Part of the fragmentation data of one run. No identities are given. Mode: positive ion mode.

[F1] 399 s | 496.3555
Product m/z:
86.101,104.111,125.004,184.077,185.080,313.275,478.329
rel. int.:
49,228,70,999,64,49,42

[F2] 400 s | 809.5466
Product m/z:
131.075,737.502,738.510
rel. int.:
575,999,353

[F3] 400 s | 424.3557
Product m/z:
81.074,83.091,85.033,93.075,95.090,97.107,109.106,119.090,121.107,123.120,133.105,144.105,145.104,147.120,149.100,151.079,157.105,161.136,165.096,189.166,335.188,353.204
rel. int.:
59,72,999,52,98,50,127,62,61,50,100,304,59,88,68,242,70,71,160,53,54,50

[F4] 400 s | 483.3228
Product m/z:
95.090,131.090,135.084,149.101,165.094,166.098,177.133,184.077,189.127,197.129,208.068,243.212,277.220,308.297,309.299,333.241,334.244,423.327,441.333,464.281,480.278,481.300
rel. int.:
141,150,170,154,327,154,146,167,122,122,125,138,146,999,379,202,115,124,153,140,128,607

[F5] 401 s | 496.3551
Product m/z:
86.101,104.111,125.004,184.077,185.079,313.276,478.330
rel. int.:
46,239,65,999,60,46,41

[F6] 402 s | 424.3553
Product m/z:
85.033,105.074,107.088,119.089,123.120,133.104,144.106,145.107,147.121,151.080,157.106,159.121,161.136,165.095,175.150,189.167,191.111,205.127,317.183,335.192,336.191,353.204
rel. int.:
999,187,124,122,138,175,242,194,118,392,115,253,139,129,144,143,530,134,177,472,146,389

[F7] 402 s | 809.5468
Product m/z:
131.074,132.077,242.290,277.218,319.220,335.194,351.168,427.299,450.265,480.285,483.308,511.341,515.253,517.276,517.314,518.323,533.310,737.504,738.509,739.510,806.469,807.512
rel. int.:
363,170,161,167,204,217,219,198,213,198,146,232,182,148,167,487,217,999,178,255,155,399

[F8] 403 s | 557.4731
Product m/z:
81.076,105.074,119.090,121.105,137.136,145.106,147.121,161.136,175.152,187.152,189.167,231.215,242.286,279.235,293.235,317.250,401.344,473.362,521.438,522.442,539.451,540.451
rel. int.:
327,627,699,424,334,346,463,999,450,397,357,429,357,631,329,568,469,357,856,355,726,366

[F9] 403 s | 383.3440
Product m/z:
81.075,95.089,105.075,107.091,109.106,119.090,121.106,131.090,133.105,135.122,145.105,147.121,149.137,157.105,159.120,161.136,171.121,173.135,199.151,213.167,253.197,365.323
rel. int.:
250,292,309,224,331,285,271,300,426,297,999,596,266,853,864,369,312,326,281,300,271,535

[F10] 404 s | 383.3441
Product m/z:
81.074,95.090,105.074,107.089,109.106,119.089,121.105,131.089,133.105,135.121,143.088,145.105,147.121,149.136,157.105,159.121,161.137,173.136,185.136,213.167,281.230,365.323
rel. int.:
347,306,373,483,364,314,365,455,674,372,268,878,764,304,925,999,433,274,231,295,250,457

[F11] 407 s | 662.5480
Product m/z:
95.090,109.105,123.121,243.213,261.224,262.228,279.235,280.238,297.245,329.272
rel. int.:
50,55,64,68,204,42,999,164,236,62

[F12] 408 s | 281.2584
Product m/z:
67.060,69.076,79.058,81.074,83.090,91.059,93.075,95.090,97.069,97.106,105.074,107.090,109.105,119.090,121.105,123.121,133.105,135.121,147.121,149.136,161.137,175.151
rel. int.:
228,194,214,674,390,237,365,999,174,360,308,376,623,435,427,237,526,338,355,247,283,187

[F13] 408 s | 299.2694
Product m/z:
69.075,79.059,81.075,83.091,91.059,93.074,95.090,97.069,97.106,105.074,107.089,109.106,119.090,121.105,123.121,133.105,135.121,147.121,149.136,161.136,163.152,175.152
rel. int.:
192,221,606,344,201,373,999,167,359,228,438,635,325,499,281,514,448,403,281,290,248,175

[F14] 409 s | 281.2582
Product m/z:
69.075,79.059,81.075,83.091,91.059,93.075,95.090,97.070,97.106,105.074,107.090,109.105,119.089,121.105,123.121,133.105,135.121,137.100,147.120,149.136,161.136,175.152
rel. int.:
221,217,612,333,203,359,999,164,324,275,412,571,324,359,241,540,276,142,407,215,215,152

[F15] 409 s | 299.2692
Product m/z:
69.075,79.059,81.075,83.090,91.059,93.074,95.090,97.069,97.106,105.074,107.090,109.105,119.090,121.105,123.121,133.105,135.121,147.121,149.137,161.136,163.152,175.152
rel. int.:
252,203,572,465,227,390,999,134,388,234,404,539,293,516,297,475,344,393,318,271,202,174

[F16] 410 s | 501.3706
Product m/z:
103.080,131.074,151.102,166.089,187.038,189.112,189.132,196.102,203.182,208.099,263.216,332.224,337.272,338.284,350.243,353.204,443.258,462.273,484.340,498.321,499.378
rel. int.:
95,358,43,100,74,48,45,47,52,190,44,44,225,42,80,43,47,50,50,124,999

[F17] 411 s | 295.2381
Product m/z:
79.059,81.075,91.059,93.075,95.090,97.070,105.073,107.089,109.105,119.090,121.106,133.105,135.121,147.121,149.027,149.136,151.116,153.131,161.137,163.115,179.147,277.217
rel. int.:
379,466,381,683,469,230,303,373,462,300,343,320,459,213,208,211,999,318,236,221,759,229

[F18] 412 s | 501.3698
Product m/z:
126.025,131.074,135.121,154.090,303.139,337.275,419.226,477.268,498.364,499.377
rel. int.:
42,128,42,48,48,63,52,75,125,999

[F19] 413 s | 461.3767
Product m/z:
81.074,95.091,107.090,109.106,133.104,135.121,137.137,149.100,151.078,161.135,163.116,165.095,166.097,177.094,189.096,189.130,191.109,203.111,205.126,217.125,231.140,425.343
rel. int.:
89,96,72,165,116,67,65,136,174,67,69,999,133,110,79,70,261,146,216,98,106,73

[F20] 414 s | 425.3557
Product m/z:
81.075,86.101,95.089,105.074,107.090,109.105,119.088,121.106,123.120,131.089,132.106,133.105,135.121,145.105,147.120,151.078,157.105,159.121,165.095,173.137,191.111,355.225
rel. int.:
272,181,297,188,251,254,181,183,288,278,236,295,230,463,319,223,190,664,999,225,303,199

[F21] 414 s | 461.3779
Product m/z:
86.100,109.107,119.091,121.106,132.106,133.105,135.120,149.101,149.137,151.080,159.120,165.095,166.097,177.093,187.152,191.110,203.109,205.125,219.144,231.142,292.302,355.216
rel. int.:
78,72,69,69,173,104,133,137,77,294,102,999,101,80,87,242,93,153,71,127,152,86

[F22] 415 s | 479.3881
Product m/z:
95.089,104.111,109.106,123.121,137.136,139.079,149.100,149.136,163.115,165.095,166.099,177.094,184.077,189.132,191.110,203.111,205.125,217.125,219.141,231.142,425.344,426.348
rel. int.:
100,80,126,112,116,55,72,48,58,999,144,119,73,66,108,117,241,59,65,200,179,71

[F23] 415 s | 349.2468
Product m/z:
121.104,123.047,149.136,151.078
rel. int.:
246,232,213,999

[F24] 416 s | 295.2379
Product m/z:
79.059,81.038,81.074,83.054,91.059,93.074,95.054,95.090,105.075,107.089,109.068,109.105,119.090,121.105,133.105,147.120,151.116,161.137,165.132,179.146,249.222,277.219
rel. int.:
300,733,575,155,255,308,507,303,331,396,239,333,310,164,271,169,999,219,617,157,178,329

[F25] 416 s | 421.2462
Product m/z:
95.088,109.106,121.105,123.121,133.105,141.092,145.103,146.985,147.119,151.080,157.106,159.120,164.994,165.094,203.047,205.129,221.057,255.212,321.146,322.152,369.194,419.183
rel. int.:
59,68,50,76,62,75,57,715,47,56,48,64,54,133,104,48,514,67,999,153,57,144

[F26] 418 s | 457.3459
Product m/z:
93.073,107.090,109.104,119.089,133.104,135.121,147.121,149.135,151.079,153.131,159.122,165.095,166.097,167.073,173.135,177.096,191.110,203.107,205.125,231.142,454.318,455.278
rel. int.:
88,131,116,95,113,258,160,90,255,92,93,999,97,103,88,95,137,118,314,115,162,256

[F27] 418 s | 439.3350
Product m/z:
95.089,107.089,109.106,121.105,123.119,133.104,135.122,137.101,147.123,149.137,151.077,159.120,165.095,166.096,175.116,175.152,177.095,179.109,189.094,191.110,203.181,205.125
rel. int.:
91,86,101,156,86,143,185,78,115,128,89,120,999,149,89,98,92,79,113,126,78,227

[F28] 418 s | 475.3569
Product m/z:
81.075,95.089,107.090,109.106,121.104,123.120,133.105,135.121,147.120,149.101,149.136,153.131,165.094,166.098,177.094,189.094,191.109,203.109,205.125,217.127,231.141,243.140
rel. int.:
47,55,77,73,65,60,60,124,66,50,47,62,999,110,83,49,100,110,256,46,95,47

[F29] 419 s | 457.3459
Product m/z:
86.101,93.076,95.089,109.105,119.090,121.105,123.121,133.104,135.121,137.101,147.121,151.079,165.095,166.095,177.095,191.110,203.109,205.126,231.141,243.142,454.298,455.286
rel. int.:
56,70,90,75,93,89,104,88,119,64,96,168,999,97,78,138,125,203,65,66,93,68

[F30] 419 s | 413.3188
Product m/z:
107.090,109.105,119.092,121.105,123.049,123.120,133.105,135.122,137.064,138.068,147.121,149.099,149.137,161.136,163.079,175.152,177.094,178.096,191.110,203.113,203.185,205.125
rel. int.:
79,90,112,84,105,78,108,144,999,97,72,77,93,57,256,85,592,59,252,92,53,71

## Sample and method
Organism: Mus musculus
Acquired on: impact
Study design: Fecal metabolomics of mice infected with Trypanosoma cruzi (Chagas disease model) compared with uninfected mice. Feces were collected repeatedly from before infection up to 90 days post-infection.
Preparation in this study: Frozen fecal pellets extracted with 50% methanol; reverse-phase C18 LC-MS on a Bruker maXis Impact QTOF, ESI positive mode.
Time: day 3 post-infection
Infection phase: post
Material: feces
Health: healthy
Treatment: uninfected control
Method: LC-MS C18 positive ESI, maXis Impact
Latitude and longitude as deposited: 32.84 N, 117.26 W
Extract: 50% methanol
